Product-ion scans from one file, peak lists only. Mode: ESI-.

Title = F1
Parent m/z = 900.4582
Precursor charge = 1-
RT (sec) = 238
idx mass Intensity
1 78.9577 100
2 96.0087 73
3 100.1310 42
4 125.0324 53
5 161.1726 45
6 226.1184 91
7 300.9995 76
8 301.0331 97
9 330.1486 56
10 810.5466 50

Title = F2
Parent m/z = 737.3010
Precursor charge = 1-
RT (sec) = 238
idx mass Intensity
1 78.9577 62
2 96.0076 28
3 96.9681 45
4 113.0711 26
5 127.0496 52
6 128.0346 37
7 130.0871 33
8 157.0851 27
9 167.0809 33
10 186.0556 39
11 301.0163 100
12 349.0866 29
13 445.2097 30
14 694.3824 33

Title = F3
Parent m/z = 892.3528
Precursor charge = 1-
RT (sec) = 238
idx mass Intensity
1 78.9577 74
2 116.9270 31
3 128.0346 100
4 143.0452 72
5 197.1362 30
6 241.1442 29
7 301.0051 64
8 301.0387 41
9 306.0746 52
10 454.7595 29

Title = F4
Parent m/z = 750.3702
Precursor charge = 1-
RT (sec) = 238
idx mass Intensity
1 52.9677 19
2 78.9577 39
3 96.0076 20
4 130.0616 22
5 286.1138 24
6 301.0275 60
7 353.0481 20
8 375.0345 100
9 642.3622 21

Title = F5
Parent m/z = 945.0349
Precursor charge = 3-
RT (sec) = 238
idx mass Intensity
1 225.5028 12
2 280.1307 32
3 298.1440 18
4 301.0331 27
5 319.1058 22
6 350.0338 12
7 353.0481 40
8 375.0322 21
9 375.1017 77
10 376.1026 14
11 385.1986 24
12 387.1375 15
13 388.1125 19
14 403.2160 100
15 404.2170 20
16 430.1338 13
17 536.1783 38
18 537.1794 16
19 588.2119 14
20 989.3617 17
21 1646.5291 15
22 2136.9209 14

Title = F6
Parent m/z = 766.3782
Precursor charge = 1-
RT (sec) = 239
idx mass Intensity
1 77.9736 23
2 78.9576 100
3 96.9681 37
4 113.0337 21
5 125.9287 21
6 134.0457 28
7 140.9706 21
8 154.1715 20
9 171.9420 20
10 184.1094 88
11 186.0556 36
12 300.9939 42
13 301.0331 50
14 353.0481 25
15 375.0322 31

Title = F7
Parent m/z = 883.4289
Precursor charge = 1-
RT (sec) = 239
idx mass Intensity
1 74.0235 38
2 78.9577 95
3 116.9270 42
4 116.9433 33
5 262.8306 35
6 300.9995 65
7 301.0331 59
8 353.0481 100
9 355.2517 36
10 375.0322 42
11 731.5413 44

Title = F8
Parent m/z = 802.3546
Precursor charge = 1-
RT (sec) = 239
idx mass Intensity
1 78.9577 83
2 184.1067 51
3 301.0331 46
4 353.0481 100
5 375.0322 100
6 476.6870 24
7 528.6219 28
8 614.3522 25
9 675.1294 26

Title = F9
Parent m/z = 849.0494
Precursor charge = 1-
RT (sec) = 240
idx mass Intensity
1 62.0495 8
2 78.9577 10
3 93.0328 10
4 301.0107 29
5 353.0477 100
6 354.0472 11
7 365.3604 8
8 375.0322 32

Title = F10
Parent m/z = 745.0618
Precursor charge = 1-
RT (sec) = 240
idx mass Intensity
1 78.9577 16
2 93.0337 10
3 96.9579 5
4 96.9691 6
5 127.0481 6
6 128.0331 6
7 229.2384 7
8 278.8716 7
9 301.0107 17
10 309.9159 6
11 353.0480 100
12 354.0472 12
13 375.0322 7

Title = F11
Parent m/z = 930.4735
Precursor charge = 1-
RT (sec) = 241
idx mass Intensity
1 78.9577 65
2 184.8950 35
3 215.2578 33
4 300.9995 48
5 301.0331 100
6 353.0481 86
7 359.0996 34
8 375.0322 55
9 592.9884 33

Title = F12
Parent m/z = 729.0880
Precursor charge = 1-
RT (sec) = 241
idx mass Intensity
1 79.9562 7
2 93.0329 9
3 195.0435 4
4 353.0480 100
5 354.0540 11
6 375.0320 7

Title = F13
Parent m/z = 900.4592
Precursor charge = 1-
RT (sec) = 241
idx mass Intensity
1 78.9577 36
2 96.0087 38
3 226.1184 38
4 261.2097 30
5 301.0163 100
6 353.0481 68
7 408.8011 29
8 457.2684 40
9 635.1011 32

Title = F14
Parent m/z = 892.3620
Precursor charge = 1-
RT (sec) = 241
idx mass Intensity
1 76.9562 36
2 78.9577 88
3 96.0076 97
4 98.0233 38
5 128.0346 51
6 129.0531 39
7 143.0452 51
8 187.0870 41
9 301.0331 100
10 324.2902 37
11 342.6580 41
12 353.0481 71
13 376.0322 41
14 620.9603 41
15 737.8264 40

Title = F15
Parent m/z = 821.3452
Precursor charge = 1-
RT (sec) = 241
idx mass Intensity
1 74.0235 37
2 78.9577 100
3 96.9681 42
4 128.0346 99
5 130.0855 59
6 143.0452 76
7 160.0060 40
8 167.0462 40
9 199.0849 82
10 224.9476 38
11 301.0051 100
12 353.0481 71
13 375.0244 69
14 712.0374 42

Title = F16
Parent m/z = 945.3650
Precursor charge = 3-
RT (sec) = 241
idx mass Intensity
1 217.4407 22
2 248.7232 23
3 254.1587 22
4 300.9995 42
5 301.0387 39
6 353.0481 100
7 354.0472 24
8 375.0322 76
9 403.2069 50
10 530.5190 26
11 531.5436 25

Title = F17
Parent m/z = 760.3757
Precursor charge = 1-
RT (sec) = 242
idx mass Intensity
1 78.9577 65
2 128.0346 100
3 158.8477 31
4 232.0435 31
5 301.0219 93
6 353.0481 31
7 395.7163 26

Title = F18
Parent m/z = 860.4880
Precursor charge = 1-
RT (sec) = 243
idx mass Intensity
1 78.9577 100
2 128.0346 50
3 174.1783 60
4 184.7897 42
5 207.9143 41
6 300.9995 71
7 301.0331 99
8 353.0481 52
9 375.0322 47
10 668.4379 53

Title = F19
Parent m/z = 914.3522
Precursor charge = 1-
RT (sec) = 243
idx mass Intensity
1 78.9577 54
2 96.0087 36
3 96.9681 33
4 113.0350 41
5 137.1302 27
6 155.0444 35
7 301.0163 100
8 353.0481 42
9 375.0322 36

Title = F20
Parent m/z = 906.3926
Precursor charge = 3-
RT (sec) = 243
idx mass Intensity
1 208.9772 28
2 251.1495 24
3 270.1574 33
4 300.9995 53
5 301.0387 51
6 322.9839 24
7 353.0481 100
8 375.0322 29
9 439.1903 48
10 499.5439 26
11 529.9423 33
12 636.4090 38
13 662.3939 40
14 711.3444 40

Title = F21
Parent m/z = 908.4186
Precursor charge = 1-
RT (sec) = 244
idx mass Intensity
1 78.9577 90
2 96.0076 100
3 96.9681 39
4 114.0180 35
5 127.0496 42
6 128.0346 46
7 227.1035 37
8 301.0219 98
9 329.1655 37
10 353.0481 55
11 541.8069 36
12 869.7665 47

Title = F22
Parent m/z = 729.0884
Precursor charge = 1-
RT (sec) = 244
idx mass Intensity
1 78.9577 5
2 79.9560 6
3 80.9640 5
4 93.0337 12
5 195.0462 4
6 301.0219 4
7 353.0483 100
8 354.0542 11
9 375.0320 8

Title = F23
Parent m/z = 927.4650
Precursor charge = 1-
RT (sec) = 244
idx mass Intensity
1 78.9577 70
2 96.0076 55
3 98.0233 26
4 100.0343 27
5 262.8123 28
6 301.0107 100
7 309.8164 26
8 353.0481 72
9 543.7345 30
10 582.9787 27

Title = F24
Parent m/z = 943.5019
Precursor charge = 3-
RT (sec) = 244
idx mass Intensity
1 235.0009 47
2 290.0877 76
3 298.0169 39
4 301.0107 100
5 353.0481 99
6 646.3834 45
7 702.4868 38
8 1040.3978 40
9 1212.7301 49
10 1773.0157 41

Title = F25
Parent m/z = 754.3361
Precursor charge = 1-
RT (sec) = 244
idx mass Intensity
1 63.0710 27
2 78.9577 88
3 96.0076 47
4 189.0695 42
5 301.0275 100
6 353.0481 71
7 355.0505 43
8 535.3264 38

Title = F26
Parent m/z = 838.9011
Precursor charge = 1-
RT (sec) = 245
idx mass Intensity
1 78.9577 77
2 174.9955 40
3 270.2337 32
4 292.8118 47
5 301.0107 94
6 307.9515 34
7 324.7986 100
8 544.5112 40

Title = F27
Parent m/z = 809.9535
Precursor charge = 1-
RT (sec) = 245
idx mass Intensity
1 78.9577 85
2 128.0346 32
3 150.0000 34
4 174.9955 37
5 280.8619 58
6 301.0051 50
7 301.0387 64
8 341.3747 33
9 529.9423 100

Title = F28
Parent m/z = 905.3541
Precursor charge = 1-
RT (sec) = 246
idx mass Intensity
1 78.9577 64
2 96.0076 92
3 155.0444 54
4 171.9832 36
5 235.0009 31
6 256.9833 100
7 301.0051 85
8 603.3217 31
9 836.4963 31

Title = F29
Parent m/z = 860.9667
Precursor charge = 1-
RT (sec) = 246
idx mass Intensity
1 78.9577 12
2 90.0334 7
3 150.0001 61
4 174.9954 33
5 175.9989 7
6 235.0007 100
7 241.9745 7
8 256.9832 33
9 275.1155 7
10 300.9658 9
11 301.0331 18
12 536.3650 7
13 761.9392 7

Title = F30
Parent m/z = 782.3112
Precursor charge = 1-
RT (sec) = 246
idx mass Intensity
1 78.9577 100
2 96.9681 32
3 125.9075 28
4 127.0496 43
5 128.0346 42
6 150.0000 48
7 175.0552 42
8 235.0009 70
9 241.0719 35
10 300.9995 33
11 301.0387 63
12 343.2444 29
13 624.5640 34

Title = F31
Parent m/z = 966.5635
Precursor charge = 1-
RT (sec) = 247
idx mass Intensity
1 73.0400 36
2 78.9585 49
3 96.0076 78
4 96.9681 59
5 113.0350 39
6 127.0496 73
7 128.0346 43
8 129.1019 69
9 130.0871 100
10 174.9980 75
11 175.0577 36
12 184.0718 67
13 200.1415 38
14 226.1184 76
15 235.0009 57
16 242.1888 63
17 300.9995 49
18 301.0331 72
19 339.2048 58
20 353.3616 36
21 415.9659 37
22 638.3438 86

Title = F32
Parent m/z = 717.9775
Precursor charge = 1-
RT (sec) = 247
idx mass Intensity
1 78.9577 100
2 96.9681 28
3 128.0346 26
4 150.0000 56
5 218.8102 22
6 235.0009 49
7 256.9789 44
8 301.0219 100
9 348.9326 74
10 450.8804 32
11 456.9013 25
12 685.4918 23

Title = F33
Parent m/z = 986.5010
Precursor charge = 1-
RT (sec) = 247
idx mass Intensity
1 78.9577 72
2 87.0074 47
3 114.0546 100
4 128.0346 30
5 174.9955 32
6 235.0009 75
7 301.0051 59

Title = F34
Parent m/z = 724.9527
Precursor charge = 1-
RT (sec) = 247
idx mass Intensity
1 74.9462 34
2 78.9577 87
3 96.9681 42
4 150.0000 46
5 174.9980 41
6 256.9833 42
7 292.8118 99
8 301.0387 80
9 309.8164 76
10 324.7986 100
11 438.2137 39
12 512.1840 37
13 537.1393 35

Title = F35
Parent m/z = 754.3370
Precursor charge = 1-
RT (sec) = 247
idx mass Intensity
1 78.9577 55
2 128.0346 23
3 150.0020 25
4 174.9955 25
5 235.0009 30
6 270.3005 22
7 301.0163 100
8 344.9781 24
9 403.3026 24
10 525.0521 26
11 536.5117 27
12 600.6263 23

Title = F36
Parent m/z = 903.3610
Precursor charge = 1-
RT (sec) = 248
idx mass Intensity
1 63.8843 35
2 78.9577 91
3 96.0076 39
4 116.9270 33
5 155.0444 43
6 235.0009 52
7 256.9833 54
8 301.0163 100
9 395.2857 34

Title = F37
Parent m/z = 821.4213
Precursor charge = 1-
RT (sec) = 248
idx mass Intensity
1 78.9577 100
2 116.0765 27
3 174.9955 37
4 212.1025 26
5 235.0009 60
6 251.1495 43
7 256.9833 39
8 260.8927 58
9 301.0051 59
10 301.0387 26
11 614.4503 24

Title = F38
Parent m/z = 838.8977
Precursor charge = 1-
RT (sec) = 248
idx mass Intensity
1 75.0850 32
2 78.9577 64
3 174.9980 40
4 235.0009 37
5 253.1915 32
6 292.8118 50
7 301.0331 82
8 324.7986 100

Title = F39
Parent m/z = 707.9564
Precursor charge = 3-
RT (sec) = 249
idx mass Intensity
1 146.0449 34
2 152.9946 29
3 174.9955 34
4 179.0457 37
5 187.1062 32
6 209.0745 30
7 234.9971 58
8 254.0761 45
9 256.9833 45
10 272.0888 65
11 301.0219 100
12 304.0612 35
13 306.0746 30
14 332.8049 52
15 349.8019 39
16 353.0481 58
17 353.1122 34
18 375.0322 64
19 412.2928 56
20 655.3315 30
21 663.3466 31
22 1151.6226 31

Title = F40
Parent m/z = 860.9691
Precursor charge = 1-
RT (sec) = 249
idx mass Intensity
1 78.9577 18
2 150.0000 51
3 174.9955 29
4 235.0015 100
5 256.9833 37
6 266.0342 13
7 301.0107 41

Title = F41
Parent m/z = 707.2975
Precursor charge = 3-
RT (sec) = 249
idx mass Intensity
1 146.0449 40
2 152.9946 41
3 158.3182 38
4 198.9492 33
5 234.9971 45
6 268.6479 36
7 272.0888 75
8 282.0939 33
9 301.0163 100
10 332.8049 61
11 337.7476 33
12 349.8089 45
13 353.0481 77
14 353.1193 52
15 375.0322 43
16 431.2276 45
17 594.3705 44
18 1025.5361 45

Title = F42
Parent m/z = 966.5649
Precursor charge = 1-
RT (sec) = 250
idx mass Intensity
1 78.9577 91
2 96.0076 42
3 96.9681 41
4 113.0350 37
5 116.9270 53
6 126.0182 49
7 127.0496 57
8 128.0346 52
9 129.1019 56
10 130.0855 100
11 235.0009 33
12 300.9939 52
13 301.0275 100
14 339.2048 80
15 527.1117 30
16 548.3644 31
17 638.3438 75
18 865.9241 34

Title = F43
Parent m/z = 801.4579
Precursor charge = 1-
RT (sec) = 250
idx mass Intensity
1 70.9265 33
2 78.9577 72
3 129.1019 45
4 152.9946 36
5 235.0009 52
6 247.7617 35
7 265.1652 76
8 283.1804 54
9 301.0331 100
10 454.2706 55
11 684.7410 38

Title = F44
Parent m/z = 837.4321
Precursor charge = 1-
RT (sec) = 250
idx mass Intensity
1 78.9577 100
2 96.9671 31
3 128.0346 35
4 201.1086 29
5 265.1699 37
6 301.0387 70
7 304.1523 42
8 454.2706 37
9 825.8212 37

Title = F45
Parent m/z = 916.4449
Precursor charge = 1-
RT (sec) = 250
idx mass Intensity
1 78.9577 100
2 96.0076 88
3 101.0167 41
4 103.0637 39
5 113.0337 51
6 113.0724 44
7 127.0496 64
8 235.0822 42
9 301.0051 59
10 301.0387 72
11 475.8167 46
12 866.6905 44

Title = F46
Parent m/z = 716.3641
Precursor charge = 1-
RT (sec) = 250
idx mass Intensity
1 78.9577 100
2 96.0086 55
3 96.9681 30
4 113.0711 30
5 120.0179 27
6 126.0593 39
7 128.0331 35
8 164.0711 63
9 210.0875 30
10 251.1495 62
11 256.9789 44
12 300.7754 27
13 301.0219 81
14 383.3951 29
15 417.2165 66

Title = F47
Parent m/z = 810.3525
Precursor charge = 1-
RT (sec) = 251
idx mass Intensity
1 78.9577 85
2 86.0912 36
3 196.9817 31
4 244.7540 35
5 301.0219 100
6 471.7757 32
7 541.3063 32

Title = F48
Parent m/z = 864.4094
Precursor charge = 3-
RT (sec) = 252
idx mass Intensity
1 179.7939 35
2 184.0718 58
3 207.0768 30
4 235.0009 38
5 251.2607 34
6 252.7682 36
7 301.0219 100
8 322.9153 37
9 557.9448 36
10 746.3770 66
11 1262.9292 39

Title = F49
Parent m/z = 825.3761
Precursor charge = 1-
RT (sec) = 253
idx mass Intensity
1 78.9577 65
2 96.0087 30
3 206.1904 26
4 301.0163 100
5 584.9937 33
6 716.6490 27
7 734.0542 32

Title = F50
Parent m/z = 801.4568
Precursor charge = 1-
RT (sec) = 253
idx mass Intensity
1 60.6192 22
2 78.9577 100
3 80.2933 25
4 472.0508 27

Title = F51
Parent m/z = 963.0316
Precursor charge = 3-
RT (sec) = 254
idx mass Intensity
1 205.1549 30
2 226.1549 51
3 235.0009 33
4 238.0547 30
5 241.1322 61
6 278.1879 30
7 301.0219 100
8 301.3586 37
9 356.1591 79
10 497.7270 32
11 949.5156 40
12 1027.1953 34
13 1862.6765 48

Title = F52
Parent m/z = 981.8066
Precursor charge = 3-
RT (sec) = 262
idx mass Intensity
1 205.0351 35
2 301.0275 100
3 408.8100 37
4 740.5880 40
5 1009.1298 35
6 1877.5222 44

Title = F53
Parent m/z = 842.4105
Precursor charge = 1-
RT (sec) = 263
idx mass Intensity
1 78.9577 88
2 119.9050 36
3 124.8360 40
4 147.0428 51
5 164.0711 45
6 298.3541 36
7 300.9939 69
8 301.0387 100
9 353.4258 46
10 374.1837 51

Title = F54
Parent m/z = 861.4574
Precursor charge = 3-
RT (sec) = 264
idx mass Intensity
1 222.1240 50
2 225.0998 30
3 240.1344 70
4 243.1099 53
5 248.0508 27
6 260.6305 27
7 283.2622 37
8 301.0163 100
9 481.3124 29
10 482.3001 29
11 529.9423 35
12 921.9860 32

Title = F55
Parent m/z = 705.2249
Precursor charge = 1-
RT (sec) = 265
idx mass Intensity
1 78.9577 7
2 96.9691 5
3 99.9248 5
4 116.9269 100
5 117.9283 4
6 128.0331 4
7 143.0452 4
8 152.9946 3
9 301.0219 6

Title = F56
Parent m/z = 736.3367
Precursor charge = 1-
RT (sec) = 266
idx mass Intensity
1 78.9577 100
2 96.0076 49
3 116.9270 36
4 128.0346 42
5 148.0432 40
6 152.0422 32
7 186.0883 42
8 257.8124 34
9 269.0880 36
10 300.9939 38
11 301.0275 96
12 403.9990 37
13 418.5094 38

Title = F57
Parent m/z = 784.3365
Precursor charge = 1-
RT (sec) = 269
idx mass Intensity
1 71.0125 13
2 73.0393 13
3 78.9578 100
4 96.9681 31
5 115.0020 23
6 120.9678 9
7 129.1019 12
8 132.0295 11
9 138.9795 11
10 146.0600 10
11 156.0755 13
12 158.9230 9
13 186.1237 15
14 203.0793 13
15 204.0803 11
16 301.0051 18
17 346.0537 11
18 351.1472 11
19 408.1718 11
20 619.4679 10
21 668.3265 11
22 669.3107 15

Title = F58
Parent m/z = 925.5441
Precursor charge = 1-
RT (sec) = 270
idx mass Intensity
1 78.9577 90
2 82.9268 31
3 130.0855 49
4 301.0219 100
5 313.8718 34
6 414.4038 32

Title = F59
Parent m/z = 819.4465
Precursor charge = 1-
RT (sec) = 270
idx mass Intensity
1 67.9297 26
2 78.9577 72
3 96.0551 27
4 152.9946 32
5 159.9908 29
6 161.1265 29
7 182.9882 33
8 301.0051 100
9 568.8986 29

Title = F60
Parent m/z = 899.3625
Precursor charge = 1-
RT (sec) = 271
idx mass Intensity
1 78.9577 100
2 96.9671 37
3 133.0006 36
4 241.1965 45
5 301.0051 63
6 301.0387 51
7 352.9626 36
8 419.3747 45

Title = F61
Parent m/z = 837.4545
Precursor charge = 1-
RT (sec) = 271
idx mass Intensity
1 62.9384 32
2 78.9577 100
3 128.0346 35
4 164.0711 30
5 196.1091 34
6 230.1165 33
7 301.0275 97

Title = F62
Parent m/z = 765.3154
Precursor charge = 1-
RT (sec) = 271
idx mass Intensity
1 78.9577 100
2 96.9681 38
3 105.1134 26
4 127.0496 75
5 128.0331 45
6 152.9946 31
7 256.1099 58
8 274.1189 68
9 301.0051 34

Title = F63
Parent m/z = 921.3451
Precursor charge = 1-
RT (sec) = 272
idx mass Intensity
1 78.9577 72
2 103.9864 26
3 301.0219 100
4 821.8611 33

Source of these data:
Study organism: Rattus norvegicus
MS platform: Thermo Q Exactive HF-X Orbitrap
Sample: method: negative ion mode, reversed phase HSS T3; chromatography: Reversed phase; ACQUITY UPLC HSS T3 (100 x 2.1mm,1.8um); material: Rat H9C2 cell line
Study: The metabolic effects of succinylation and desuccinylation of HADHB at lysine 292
